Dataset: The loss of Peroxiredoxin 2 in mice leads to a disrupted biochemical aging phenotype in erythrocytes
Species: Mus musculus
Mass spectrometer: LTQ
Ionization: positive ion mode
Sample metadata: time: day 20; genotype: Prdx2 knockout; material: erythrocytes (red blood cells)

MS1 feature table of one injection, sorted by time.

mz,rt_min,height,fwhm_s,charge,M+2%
386.9,2.76,8.2e3,4,-,-
453.8,2.76,7.9e3,4,-,-
311.1,2.77,9.2e3,5,-,-
276.1,2.77,7.1e3,5,-,-
411.7,2.78,2.8e4,3,-,-
410.9,2.78,2.7e4,2,-,-
328.2,2.78,1.9e4,2,-,-
309.2,2.78,1.2e4,6,-,-
408.3,2.78,9.7e3,14,-,-
310.1,2.78,9.5e3,5,-,-
272.1,2.78,3.0e4,2,-,-
193.1,2.78,1.6e4,11,-,-
274.1,2.78,1.4e4,24,-,-
273.1,2.78,1.3e4,5,-,-
188.1,2.80,4.3e4,8,-,-
288.0,2.80,1.1e4,14,-,-
458.9,2.80,1.4e4,1,1,27
122.2,2.80,1.3e4,47,-,-
259.2,2.80,1.1e4,17,-,-
252.1,2.81,4.2e4,2,-,-
257.2,2.81,2.9e4,2,-,-
270.1,2.81,1.8e4,2,-,-
410.2,2.81,1.7e4,9,-,-
221.1,2.81,1.7e4,4,-,-
235.1,2.81,1.5e4,13,-,-
287.0,2.81,1.0e4,11,-,-
346.1,2.81,6.8e3,8,-,-
411.3,2.82,3.8e4,5,-,-
233.3,2.82,2.6e4,11,-,-
318.1,2.82,1.8e4,3,-,-
295.2,2.82,1.6e4,11,-,-
560.1,2.82,1.3e4,2,1,16
339.2,2.82,1.2e4,3,-,-
341.2,2.82,1.1e4,2,-,-
307.3,2.82,9.2e3,3,-,-
254.1,2.82,8.4e3,11,-,-
340.2,2.83,2.5e4,3,-,-
547.0,2.83,1.2e4,2,1,26
500.0,2.83,1.4e4,2,1,20
371.3,2.83,9.5e3,4,-,-
263.1,2.83,7.5e3,7,-,-
458.9,2.85,1.0e4,2,1,-
420.0,2.85,7.7e3,7,-,-
402.3,2.85,2.5e4,3,-,-
393.2,2.85,9.1e3,4,-,-
588.2,2.85,6.9e3,2,1,-
149.1,2.86,5.1e4,47,-,-
294.2,2.86,8.0e3,7,-,-
414.0,2.86,7.7e3,4,-,-
212.1,2.88,2.8e4,26,-,-
162.1,2.88,2.4e4,24,-,-
264.1,2.88,7.0e3,10,-,-
312.2,2.88,9.7e3,7,-,-
194.1,2.89,3.7e4,5,-,-
211.0,2.89,2.8e4,3,-,-
105.1,2.90,1.7e4,12,-,-
296.1,2.90,1.2e4,5,-,-
526.6,2.90,7.0e3,2,-,-
121.1,2.90,3.2e4,11,-,-
127.2,2.90,3.2e4,12,-,-
140.2,2.90,1.4e4,3,-,-
243.1,2.90,1.1e4,10,-,-
113.2,2.90,9.4e3,11,-,-
126.2,2.92,1.9e4,14,-,-
336.9,2.92,1.5e4,8,-,-
381.7,2.92,1.1e4,3,-,-
427.1,2.92,7.1e3,4,-,-
446.2,2.92,6.9e3,4,-,-
364.9,2.93,4.3e4,2,1,-
224.1,2.93,3.2e4,19,-,-
347.2,2.93,2.9e4,2,-,-
348.1,2.93,2.0e4,2,1,-
415.3,2.93,1.9e4,3,-,-
144.2,2.93,1.5e4,24,-,-
336.4,2.93,1.0e4,5,-,-
354.2,2.93,2.0e4,8,-,-
418.4,2.93,1.8e4,6,-,-
134.2,2.93,1.7e4,31,-,-
407.3,2.93,9.1e3,15,-,-
359.2,2.94,8.0e3,18,-,-
356.0,2.94,6.8e3,2,-,-
487.2,2.95,3.6e4,2,-,-
133.1,2.95,3.1e4,12,-,-
372.2,2.95,2.4e4,4,1,-
266.0,2.95,2.4e4,2,-,-
346.0,2.95,1.9e4,3,-,-
392.0,2.95,1.5e4,3,-,-
298.2,2.95,1.5e4,13,-,-
351.5,2.95,1.4e4,3,-,-
276.1,2.95,1.4e4,6,-,-
539.9,2.95,9.7e3,4,-,-
339.9,2.95,9.4e3,5,-,-
386.9,2.95,9.1e3,6,-,-
422.9,2.95,8.5e3,3,-,-
526.3,2.95,8.0e3,2,1,-
421.5,2.95,7.1e3,3,-,-
639.8,2.95,4.6e4,2,1,-
268.0,2.95,4.3e4,2,-,-
376.9,2.95,3.8e4,2,1,-
372.0,2.95,3.2e4,3,1,23
374.9,2.95,2.6e4,2,-,-
305.8,2.95,2.5e4,2,-,-
318.2,2.95,1.9e4,3,-,-
585.9,2.95,1.3e4,2,-,-
523.3,2.95,1.2e4,3,-,-
514.6,2.95,1.2e4,2,-,-
440.1,2.95,1.1e4,4,-,-
423.7,2.95,1.1e4,4,-,-
385.3,2.95,1.0e4,5,-,-
430.0,2.95,8.7e3,2,-,-
589.8,2.95,7.7e3,3,-,-
587.8,2.95,7.6e3,2,-,-
610.8,2.95,7.0e3,3,-,-
482.7,2.95,7.0e3,2,-,-
637.5,2.96,3.3e4,2,-,-
275.1,2.96,1.5e4,2,-,-
351.9,2.96,1.4e4,3,-,-
379.5,2.96,1.1e4,3,-,-
429.0,2.96,1.1e4,2,-,-
319.3,2.96,9.9e3,6,-,-
499.6,2.96,9.2e3,3,-,-
304.0,2.97,1.8e4,9,-,-
309.1,2.97,1.1e4,2,-,-
267.2,2.97,1.0e4,25,-,-
215.1,2.97,3.0e4,5,-,-
216.1,2.97,2.8e4,4,-,-
214.0,2.98,5.5e4,2,-,-
232.1,2.98,2.4e4,10,-,-
343.9,2.98,8.2e3,4,-,-
399.3,2.98,8.0e3,10,-,-
219.1,2.99,3.4e4,2,-,-
415.2,2.99,9.4e3,2,-,-
308.1,2.99,7.8e3,13,-,-
142.2,3.00,5.1e4,2,-,-
121.1,3.00,3.0e4,12,-,-
312.3,3.00,1.3e4,3,-,-
206.1,3.00,2.6e4,47,-,-
446.2,3.00,2.2e4,2,1,-
131.2,3.00,1.8e4,25,-,-
101.2,3.00,1.3e4,11,-,-
409.4,3.00,1.1e4,10,-,-
280.1,3.01,3.2e4,3,-,-
132.1,3.01,1.5e4,13,-,-
343.3,3.01,1.1e4,2,-,-
113.2,3.01,9.1e3,11,-,-
515.2,3.01,6.9e3,2,-,-
394.5,3.02,5.9e4,4,-,-
123.1,3.02,3.3e4,26,-,-
320.1,3.02,9.1e3,4,-,-
265.2,3.02,7.5e3,7,-,-
412.6,3.02,1.5e4,7,-,-
417.3,3.04,2.7e4,13,-,-
138.2,3.04,1.5e4,24,-,-
298.2,3.04,1.2e4,5,-,-
328.2,3.04,9.5e3,9,-,-
347.3,3.05,1.0e4,4,-,-
295.2,3.06,1.6e4,12,-,-
348.1,3.06,1.0e4,3,-,-
411.8,3.07,3.4e4,18,1,-
287.1,3.07,1.1e4,11,-,-
311.2,3.07,8.1e3,11,-,-
390.4,3.07,7.1e3,7,-,-
335.2,3.08,9.3e3,13,-,-
356.3,3.08,8.8e3,3,-,-
563.1,3.10,2.9e4,3,1,14
416.2,3.10,2.8e4,3,-,-
321.2,3.10,1.1e4,3,-,-
303.1,3.10,8.1e3,5,-,-
293.2,3.11,8.2e3,8,-,-
120.2,3.11,7.8e3,13,-,-
382.6,3.11,7.2e3,2,-,-
167.0,3.12,5.0e4,48,-,-
209.1,3.12,2.8e4,36,-,-
322.2,3.12,1.1e4,9,-,-
340.1,3.12,9.7e3,2,-,-
415.7,3.12,7.6e3,8,-,-
294.1,3.12,6.9e3,4,-,-
490.2,3.12,1.6e4,2,-,-
410.2,3.13,1.9e4,14,-,-
326.4,3.13,1.1e4,3,-,-
227.1,3.14,1.4e4,13,-,-
226.2,3.14,1.3e4,3,-,-
275.3,3.16,1.6e4,2,-,-
461.9,3.16,1.2e4,2,1,-
367.4,3.16,1.1e4,4,-,-
291.2,3.16,7.5e3,8,-,-
450.8,3.17,3.9e4,3,-,-
262.1,3.17,2.4e4,4,-,-
319.1,3.17,1.3e4,3,-,-
632.8,3.17,1.2e4,4,-,-
409.2,3.17,1.1e4,7,-,-
348.1,3.17,4.5e4,2,1,-
563.1,3.17,2.7e4,2,1,-
327.1,3.17,2.2e4,2,-,-
345.9,3.17,1.9e4,5,-,-
627.6,3.17,1.9e4,3,1,-
362.1,3.17,1.4e4,2,-,-
446.5,3.17,9.4e3,2,-,-
811.1,3.17,7.0e3,3,1,-
470.5,3.18,4.4e4,2,-,-
255.1,3.18,3.9e4,3,-,-
277.0,3.18,3.8e4,2,-,-
139.2,3.18,2.6e4,12,-,-
290.0,3.18,2.0e4,3,-,-
317.2,3.18,1.3e4,3,-,-
626.9,3.18,1.2e4,2,-,-
353.1,3.18,8.5e3,3,-,-
389.3,3.18,7.3e3,6,-,-
248.1,3.19,2.7e4,4,-,-
447.6,3.19,1.2e4,3,-,-
307.1,3.19,1.0e4,3,-,-
626.5,3.19,7.9e3,4,-,-
452.0,3.19,7.7e3,4,-,-
344.1,3.19,8.9e3,12,-,-
352.5,3.19,8.1e3,4,-,-
445.4,3.19,7.6e3,4,-,-
427.4,3.20,7.0e3,4,-,-
368.4,3.21,7.3e3,3,-,-
320.2,3.22,9.2e3,6,-,-
172.2,3.22,5.2e4,7,-,-
121.1,3.22,2.6e4,13,-,-
400.2,3.22,6.8e3,5,-,-
411.2,3.23,2.9e4,5,-,-
460.2,3.23,2.6e4,1,1,-
425.5,3.23,1.3e4,2,-,-
341.1,3.23,8.3e3,2,-,-
503.2,3.23,8.1e3,3,1,29
406.7,3.23,6.8e3,4,-,-
410.2,3.24,2.2e4,10,-,-
162.1,3.24,1.9e4,21,-,-
534.2,3.24,1.5e4,2,-,-
462.1,3.24,1.1e4,2,-,-
441.4,3.24,1.8e4,2,-,-
464.2,3.24,1.1e4,2,1,-
526.5,3.24,9.8e3,5,1,-
463.0,3.24,7.5e3,3,-,-
276.2,3.25,1.6e4,3,-,-
291.1,3.25,7.3e3,4,-,-
427.2,3.25,7.3e3,8,-,-
361.1,3.26,4.2e4,2,1,11
296.1,3.26,2.3e4,2,-,-
323.3,3.26,1.8e4,22,-,-
383.3,3.26,1.4e4,9,-,-
298.0,3.26,9.8e3,4,-,-
349.1,3.26,1.6e4,2,-,-
187.0,3.27,3.0e4,48,-,-
410.6,3.27,2.2e4,4,-,-
517.1,3.27,1.5e4,3,1,-
388.2,3.27,9.1e3,5,-,-
119.1,3.28,1.8e4,29,-,-
412.9,3.28,1.1e4,10,-,-
337.2,3.28,7.0e3,7,-,-
376.2,3.29,8.6e3,4,-,-
335.2,3.29,9.9e3,7,-,-
231.1,3.30,1.6e4,21,-,-
485.3,3.31,7.9e3,1,-,-
454.0,3.31,7.1e3,16,-,-
132.2,3.31,1.4e4,21,-,-
411.6,3.32,3.7e4,11,-,-
453.6,3.32,7.6e3,6,-,-
347.3,3.32,7.5e3,6,-,-
564.3,3.33,6.4e4,2,1,7
147.2,3.33,3.5e4,48,-,-
129.1,3.34,3.7e4,22,-,-
607.9,3.34,7.9e3,3,-,-
111.2,3.34,7.6e3,5,-,-
504.3,3.34,1.7e4,2,1,8
578.3,3.34,1.2e4,2,-,-
138.2,3.35,1.4e4,22,-,-
444.3,3.35,9.5e3,3,-,-
359.2,3.35,7.2e3,3,-,-
394.5,3.37,4.8e4,4,-,-
352.1,3.37,8.2e3,4,-,-
333.0,3.37,7.2e3,3,-,-
407.4,3.37,1.5e4,6,-,-
312.2,3.37,1.2e4,13,-,-
393.2,3.37,6.9e3,7,-,-
229.1,3.38,1.5e4,22,-,-
476.1,3.38,7.4e3,2,1,-
456.0,3.39,7.5e3,3,-,-
278.3,3.39,2.8e4,14,-,-
250.1,3.39,1.1e4,33,-,-
266.1,3.39,1.1e4,20,-,-
413.3,3.39,7.5e3,5,-,-
210.0,3.40,5.2e4,3,-,-
211.0,3.40,3.4e4,3,-,-
261.1,3.40,1.2e4,7,-,-
263.1,3.40,1.0e4,11,-,-
288.1,3.41,1.2e4,21,-,-
341.2,3.41,1.1e4,3,-,-
342.2,3.41,7.6e3,3,-,-
192.1,3.42,3.8e4,3,-,-
191.1,3.42,2.0e4,21,-,-
810.9,3.42,7.5e3,4,-,-
608.3,3.42,5.0e4,2,1,-
422.1,3.42,6.9e3,2,-,-
146.1,3.43,3.2e4,3,-,-
379.0,3.43,8.5e3,2,-,-
361.2,3.43,8.3e3,2,-,-
377.2,3.43,8.0e3,4,-,-
362.3,3.43,7.9e3,3,-,-
161.0,3.44,2.8e4,36,-,-
377.9,3.44,1.9e4,3,-,-
251.1,3.44,1.9e4,21,-,-
295.2,3.45,2.0e4,4,-,-
126.2,3.45,1.1e4,22,-,-
548.3,3.45,1.1e4,3,1,-
440.0,3.45,8.2e3,3,-,-
352.2,3.45,7.5e3,3,-,-
177.0,3.46,2.9e4,22,-,-
190.1,3.46,2.3e4,21,-,-
413.5,3.46,1.0e4,5,-,-
402.3,3.46,9.8e3,7,-,-
372.1,3.46,9.3e3,3,-,-
384.2,3.46,8.6e3,11,-,-
208.1,3.47,2.7e4,22,-,-
160.2,3.47,2.1e4,22,-,-
387.8,3.47,7.3e3,4,-,-
176.1,3.48,4.6e4,7,-,-
159.1,3.48,2.6e4,22,-,-
128.2,3.48,2.0e4,7,-,-
322.2,3.48,9.9e3,14,-,-
294.2,3.48,8.0e3,7,-,-
319.1,3.49,1.1e4,4,-,-
178.1,3.50,3.5e4,21,-,-
469.9,3.50,3.1e4,2,1,-
141.2,3.50,2.2e4,7,-,-
104.2,3.50,1.9e4,23,-,-
453.3,3.50,1.8e4,3,-,-
475.4,3.50,1.1e4,2,-,-
454.3,3.50,9.1e3,3,-,-
464.0,3.50,3.9e4,2,-,-
175.0,3.50,3.5e4,22,-,-
652.3,3.50,3.2e4,2,1,-
335.2,3.50,2.8e4,2,-,-
441.1,3.50,1.1e4,2,1,-
370.2,3.51,1.2e4,2,-,-
369.3,3.51,9.5e3,4,-,-
148.3,3.52,2.7e4,22,-,-
101.2,3.52,1.3e4,12,-,-
390.3,3.52,9.8e3,7,-,-
158.2,3.53,2.3e4,13,-,-
389.3,3.53,1.4e4,3,-,-
466.1,3.53,1.0e4,2,-,-
312.9,3.53,2.9e4,5,-,-
155.1,3.53,2.5e4,22,-,-
290.1,3.53,1.6e4,6,-,-
332.4,3.53,1.3e4,4,-,-
453.7,3.53,1.2e4,3,-,-
291.2,3.53,7.9e3,3,-,-
343.2,3.53,7.4e3,5,-,-
296.3,3.54,3.4e4,1,-,-
448.8,3.54,3.3e4,4,-,-
429.1,3.54,1.4e4,2,-,-
451.6,3.54,1.2e4,4,-,-
460.9,3.54,8.2e3,2,-,-
406.1,3.54,7.3e3,2,-,-
241.0,3.55,4.8e4,2,-,-
610.9,3.55,4.6e4,2,-,-
447.9,3.55,4.5e4,3,-,-
219.1,3.55,4.1e4,3,-,-
612.0,3.55,3.8e4,3,1,-
418.1,3.55,3.7e4,4,-,-
233.1,3.55,3.0e4,4,-,-
457.0,3.55,2.3e4,3,-,-
316.0,3.55,2.2e4,2,-,-
363.1,3.55,1.7e4,3,-,-
450.7,3.55,1.7e4,2,-,-
519.8,3.55,8.8e3,2,-,-
361.7,3.55,6.2e4,2,-,-
415.1,3.55,5.8e4,2,1,-
426.2,3.55,5.3e4,2,-,-
595.9,3.55,4.9e4,3,-,-
596.9,3.55,4.2e4,2,1,-
419.1,3.55,2.7e4,4,-,-
428.2,3.55,2.7e4,2,-,-
268.0,3.55,2.5e4,3,-,-
400.4,3.55,1.5e4,2,-,-
436.6,3.55,1.2e4,4,-,-
563.0,3.55,1.1e4,2,-,-
468.7,3.55,9.1e3,3,-,-
557.9,3.55,7.4e3,3,-,-
433.8,3.55,7.1e3,4,-,-
556.9,3.55,6.9e3,3,-,-
425.2,3.56,6.1e4,3,-,-
594.9,3.56,5.5e4,2,-,-
424.2,3.56,5.1e4,3,-,-
360.1,3.56,4.8e4,2,-,-
427.2,3.56,4.5e4,3,-,-
598.9,3.56,3.2e4,3,1,21
414.1,3.56,2.9e4,3,-,-
593.9,3.56,2.7e4,3,-,-
430.1,3.56,2.3e4,2,-,-
430.9,3.56,2.3e4,2,-,-
604.9,3.56,2.2e4,2,-,-
450.1,3.56,1.9e4,3,-,-
412.1,3.56,1.8e4,4,-,-
420.1,3.56,1.7e4,5,-,-
436.1,3.56,1.2e4,2,-,-
337.1,3.56,1.1e4,4,-,-
